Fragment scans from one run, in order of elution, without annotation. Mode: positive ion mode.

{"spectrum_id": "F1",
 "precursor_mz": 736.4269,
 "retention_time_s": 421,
 "ions": [[133.0836, 100], [177.1068, 73], [102.0672, 67], [144.0759, 47], [124.0772, 39], [166.0887, 35], [178.1113, 29], [117.0891, 28], [221.1328, 26], [437.2214, 24], [155.0959, 24], [188.0970, 22], [254.1339, 22], [146.0953, 22], [149.0827, 21], [175.0891, 19], [207.7795, 18], [134.0864, 17]]}

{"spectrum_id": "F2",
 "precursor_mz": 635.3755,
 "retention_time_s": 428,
 "ions": [[133.0857, 100], [177.1118, 89], [146.0930, 57], [102.0689, 54], [210.1125, 37], [144.0773, 33], [155.0990, 27], [190.1236, 26], [613.3286, 24], [113.0624, 22], [341.1340, 22], [124.0805, 22], [131.0657, 22], [175.0995, 20], [212.1276, 20], [188.0987, 19], [166.0864, 18], [289.1591, 17]]}

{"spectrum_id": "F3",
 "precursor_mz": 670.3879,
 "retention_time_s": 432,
 "ions": [[124.0781, 100], [133.0850, 85], [102.0693, 53], [144.0760, 45], [146.0896, 37], [177.1093, 33], [210.1100, 31], [180.0963, 27], [188.0977, 23], [160.0432, 22], [115.0739, 21], [165.0850, 20], [243.1109, 20], [250.1540, 19], [149.0847, 18], [251.2619, 18], [205.9001, 18], [221.1304, 18]]}

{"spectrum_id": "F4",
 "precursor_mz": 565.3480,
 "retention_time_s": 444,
 "ions": [[273.1646, 100], [291.1758, 73], [122.0990, 58], [292.1792, 45], [150.0942, 43], [275.1772, 31], [440.2548, 28], [166.0905, 27], [247.1854, 25], [245.1659, 24], [177.1142, 23], [274.1649, 23], [146.0945, 21], [102.0706, 20], [121.0892, 20], [565.3426, 18], [149.0889, 17], [180.0997, 16]]}

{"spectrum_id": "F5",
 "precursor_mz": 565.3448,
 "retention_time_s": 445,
 "ions": [[291.1743, 100], [122.0993, 74], [150.0935, 66], [273.1646, 63], [275.1787, 61], [177.1127, 46], [440.2528, 33], [146.0967, 33], [274.1652, 30], [245.1649, 28], [102.0705, 27], [247.1884, 26], [565.3390, 26], [149.0860, 25], [133.0906, 23], [148.0739, 21], [438.2616, 21], [525.2955, 21]]}

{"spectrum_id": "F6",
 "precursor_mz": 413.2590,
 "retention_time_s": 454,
 "ions": [[413.2589, 100], [119.0853, 21], [133.1001, 20], [211.1392, 19], [272.2253, 15], [107.0860, 15], [123.0806, 15], [109.0970, 14], [271.2232, 13], [215.1759, 12], [264.1598, 11], [241.1981, 11], [374.2447, 11], [135.1190, 11], [278.1083, 11], [196.1310, 10], [292.1845, 10], [304.2322, 10]]}

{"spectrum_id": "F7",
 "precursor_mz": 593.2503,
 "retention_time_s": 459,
 "ions": [[308.1193, 100], [309.1222, 24], [180.0990, 17], [326.1306, 11], [345.1758, 7], [470.2565, 7], [386.6706, 6], [425.2580, 6], [177.1096, 6], [351.1244, 5], [351.1765, 5], [451.2323, 5], [313.1916, 4], [55.0834, 4], [305.2320, 4], [377.2176, 4], [504.7702, 4], [539.6089, 4]]}

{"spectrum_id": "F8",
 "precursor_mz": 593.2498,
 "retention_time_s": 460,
 "ions": [[308.1194, 100], [309.1224, 26], [326.1289, 14], [470.2579, 13], [177.1107, 10], [180.0975, 9], [345.1765, 8], [102.0671, 7], [309.1758, 7], [166.0853, 7], [309.2058, 6], [146.0905, 6], [308.1677, 6], [258.9832, 6], [363.1408, 5], [289.1518, 5], [490.2818, 5], [292.9826, 5]]}

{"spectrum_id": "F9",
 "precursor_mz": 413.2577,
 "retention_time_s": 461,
 "ions": [[119.0841, 100], [413.2606, 30], [135.0791, 24], [161.1290, 23], [294.2326, 21], [303.2213, 21], [173.1292, 21], [146.9974, 21], [271.2201, 19], [289.2025, 19], [147.1155, 18], [131.0898, 18], [328.2331, 17], [123.1155, 16], [107.0837, 16], [356.1823, 16], [239.1273, 16], [370.0982, 16]]}

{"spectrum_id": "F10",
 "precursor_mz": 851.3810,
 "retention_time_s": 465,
 "ions": [[437.1850, 100], [438.1936, 29], [439.1925, 10], [728.3154, 6], [132.8782, 6], [528.3160, 6], [192.1123, 6], [457.3177, 5], [499.2802, 5], [440.1897, 5], [614.2033, 5], [102.0404, 5], [133.1168, 5], [397.1963, 5], [554.0941, 5], [171.0755, 5], [213.1162, 5], [371.1359, 5]]}

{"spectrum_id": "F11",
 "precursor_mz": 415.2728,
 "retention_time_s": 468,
 "ions": [[119.0838, 100], [415.2722, 39], [135.0777, 31], [357.2719, 23], [133.0967, 19], [413.2584, 17], [120.0881, 17], [135.1158, 16], [145.0996, 14], [107.0860, 14], [175.1487, 14], [358.2767, 14], [381.3138, 13], [147.1146, 13], [161.1290, 12], [215.1767, 12], [149.1294, 12], [93.0680, 12]]}

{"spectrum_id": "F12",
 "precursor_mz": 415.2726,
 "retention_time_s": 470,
 "ions": [[119.0840, 100], [413.2569, 47], [357.2694, 38], [135.0775, 32], [147.1143, 29], [107.0829, 26], [415.2691, 26], [105.0679, 24], [135.1172, 24], [163.1044, 22], [381.3076, 21], [199.1448, 20], [159.1129, 20], [215.1720, 20], [120.0871, 18], [219.1677, 16], [211.1395, 16], [253.1935, 16]]}

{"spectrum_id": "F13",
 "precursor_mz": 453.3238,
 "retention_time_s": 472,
 "ions": [[413.2550, 100], [414.2582, 29], [407.3217, 20], [453.3233, 16], [145.0988, 14], [201.1624, 14], [135.1171, 13], [141.0626, 12], [161.0931, 11], [147.1124, 11], [365.1729, 10], [131.0874, 9], [107.0893, 8], [447.2325, 8], [109.0996, 8], [415.2749, 8], [161.1284, 8], [95.0855, 7]]}

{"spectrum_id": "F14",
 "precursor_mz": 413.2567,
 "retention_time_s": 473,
 "ions": [[413.2564, 100], [119.0836, 26], [135.0763, 8], [107.0848, 5], [126.0881, 4], [157.0942, 4], [227.1093, 4], [133.1002, 4], [138.1436, 4], [149.1249, 4], [295.1813, 4], [147.1736, 3], [147.1154, 3], [245.0715, 3], [135.1301, 3], [175.0730, 3], [151.9574, 3], [279.0951, 3]]}

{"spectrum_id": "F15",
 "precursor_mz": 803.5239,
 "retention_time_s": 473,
 "ions": [[413.2575, 100], [409.1654, 40], [414.2606, 24], [410.1702, 15], [411.1744, 5], [431.2600, 5], [415.2669, 4], [124.0718, 4], [408.2030, 4], [437.1808, 3], [632.2021, 3], [115.0750, 2], [417.2128, 2], [595.8899, 2], [411.2678, 2], [111.0447, 2], [370.9424, 2], [429.2298, 2]]}

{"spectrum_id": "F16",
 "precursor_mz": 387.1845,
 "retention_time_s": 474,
 "ions": [[175.0118, 100], [331.1237, 57], [275.0584, 23], [231.0735, 16], [332.1267, 10], [176.0138, 10], [227.0398, 7], [276.0642, 6], [181.0233, 5], [147.1167, 4], [159.1112, 4], [145.1000, 4], [309.2522, 4], [387.1855, 3], [355.2505, 3], [193.0201, 3], [161.1292, 3], [337.2439, 3]]}

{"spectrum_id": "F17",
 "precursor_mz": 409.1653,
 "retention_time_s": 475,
 "ions": [[409.1666, 100], [355.2534, 45], [337.2504, 32], [309.2519, 31], [109.0979, 19], [310.2525, 19], [273.0579, 17], [145.0954, 15], [159.1138, 15], [201.1654, 15], [331.1284, 13], [207.0555, 12], [253.1888, 12], [99.8650, 12], [119.0830, 11], [125.0952, 11], [170.9993, 11], [270.7145, 11]]}

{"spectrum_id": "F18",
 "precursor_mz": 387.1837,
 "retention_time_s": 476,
 "ions": [[175.0111, 100], [331.1214, 55], [231.0742, 19], [275.0585, 13], [147.1139, 8], [332.1227, 7], [309.2471, 7], [176.0178, 6], [129.0707, 5], [227.0401, 5], [185.1237, 4], [193.0211, 4], [145.1012, 4], [313.1953, 4], [119.0859, 4], [201.1608, 3], [261.1840, 3], [255.2034, 3]]}

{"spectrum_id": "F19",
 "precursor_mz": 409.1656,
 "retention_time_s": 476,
 "ions": [[409.1639, 100], [355.2533, 20], [149.1287, 19], [309.2500, 19], [151.0690, 15], [163.1097, 15], [215.1767, 13], [310.2506, 13], [159.1133, 12], [245.1480, 12], [259.1545, 11], [205.0501, 10], [275.1469, 10], [144.0051, 10], [286.3369, 10], [322.3037, 10], [328.1225, 10], [148.1176, 10]]}

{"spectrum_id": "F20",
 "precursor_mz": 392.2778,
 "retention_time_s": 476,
 "ions": [[309.2496, 100], [145.0972, 71], [355.2526, 43], [213.1572, 29], [147.1127, 28], [337.2420, 27], [310.2531, 27], [201.1606, 26], [149.1291, 26], [215.1728, 24], [356.2538, 24], [199.1426, 23], [225.1562, 20], [133.0984, 19], [107.0853, 18], [146.1017, 16], [159.1119, 16], [227.1352, 15]]}

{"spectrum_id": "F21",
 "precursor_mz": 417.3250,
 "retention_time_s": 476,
 "ions": [[119.0834, 100], [135.0759, 22], [415.2730, 18], [159.1127, 16], [120.0872, 14], [109.0997, 14], [147.1149, 11], [91.0504, 11], [173.1267, 10], [201.1609, 10], [317.2386, 9], [168.0975, 9], [105.0689, 8], [108.0876, 8], [169.0989, 8], [398.3005, 8], [145.0981, 8], [161.1264, 8]]}

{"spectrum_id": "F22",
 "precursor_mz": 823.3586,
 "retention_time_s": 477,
 "ions": [[437.1820, 100], [438.1842, 28], [409.1628, 14], [567.5288, 7], [437.2690, 6], [439.1880, 6], [331.1208, 5], [410.1622, 4], [436.1919, 4], [440.2031, 4], [699.0314, 4], [437.1288, 4], [337.2405, 4], [789.4672, 3], [407.2312, 3], [547.0938, 3], [229.1443, 3], [305.1401, 3]]}

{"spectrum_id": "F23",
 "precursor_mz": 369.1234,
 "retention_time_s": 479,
 "ions": [[177.0498, 100], [145.0260, 62], [285.1035, 25], [268.2568, 23], [137.0548, 20], [161.0541, 16], [219.0591, 16], [146.0313, 13], [132.0079, 12], [107.0461, 11], [117.0312, 10], [149.0567, 10], [115.0512, 10], [121.1049, 10], [221.0571, 9], [136.0478, 9], [225.0886, 9], [143.0834, 9]]}

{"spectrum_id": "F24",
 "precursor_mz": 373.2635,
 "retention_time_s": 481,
 "ions": [[268.2564, 100], [213.1568, 24], [269.2613, 20], [145.1000, 19], [159.1158, 18], [157.0935, 16], [107.0860, 15], [357.2679, 14], [355.2494, 12], [161.1293, 12], [339.2646, 11], [178.0504, 11], [173.1243, 10], [177.1669, 10], [275.1909, 9], [227.1758, 9], [333.1199, 9], [319.2349, 9]]}

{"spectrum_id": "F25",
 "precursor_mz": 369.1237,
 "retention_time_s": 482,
 "ions": [[268.2560, 100], [177.0495, 98], [145.0252, 56], [285.1054, 25], [136.0466, 18], [117.0326, 16], [253.0788, 16], [146.0294, 14], [178.0511, 13], [147.1169, 12], [269.2546, 12], [193.0625, 11], [254.0829, 11], [98.9717, 10], [319.0940, 10], [185.1308, 10], [283.1490, 8], [161.0567, 8]]}

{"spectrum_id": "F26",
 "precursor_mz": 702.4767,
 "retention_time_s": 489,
 "ions": [[288.2816, 100], [270.2716, 63], [437.1814, 33], [252.2650, 14], [289.2876, 14], [166.0832, 13], [438.1846, 13], [271.2753, 12], [180.0920, 10], [165.0602, 9], [415.1959, 9], [286.1285, 8], [422.1998, 7], [179.1144, 7], [167.0118, 7], [407.7105, 7], [200.1219, 7], [370.0925, 7]]}

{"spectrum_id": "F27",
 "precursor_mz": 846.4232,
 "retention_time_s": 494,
 "ions": [[437.1832, 100], [415.2009, 40], [119.0838, 34], [135.0793, 31], [281.1290, 14], [438.1822, 11], [416.2047, 11], [435.2628, 11], [433.2394, 9], [120.0813, 6], [161.1181, 5], [436.2408, 5], [482.1315, 5], [136.0801, 5], [181.0991, 4], [147.0601, 4], [237.9933, 4], [223.0742, 4]]}

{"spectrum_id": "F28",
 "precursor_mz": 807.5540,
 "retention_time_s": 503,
 "ions": [[415.2718, 100], [416.2749, 30], [433.2813, 14], [357.2704, 8], [417.2788, 5], [434.2830, 4], [358.2704, 3]]}

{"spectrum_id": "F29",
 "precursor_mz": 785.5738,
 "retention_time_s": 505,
 "ions": [[357.2706, 100], [358.2728, 26], [339.2595, 11], [375.2798, 5], [359.2744, 4], [195.1337, 4], [215.1740, 3], [221.1470, 3], [229.1882, 3], [321.2485, 3], [243.2027, 3], [275.1927, 2]]}

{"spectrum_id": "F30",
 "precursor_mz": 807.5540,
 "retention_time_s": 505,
 "ions": [[415.2715, 100], [416.2749, 27], [433.2815, 13], [357.2700, 8], [413.2557, 6], [417.2760, 4], [434.2851, 4], [437.1870, 3], [358.2703, 3]]}

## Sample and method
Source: Homo sapiens
Instrument: maXis
Study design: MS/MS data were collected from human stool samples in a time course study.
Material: stool
Method: maXis instrument, MS/MS
Study: Human Stool Study from Human Stool
Keywords: Human, Time Course, Stool
MassIVE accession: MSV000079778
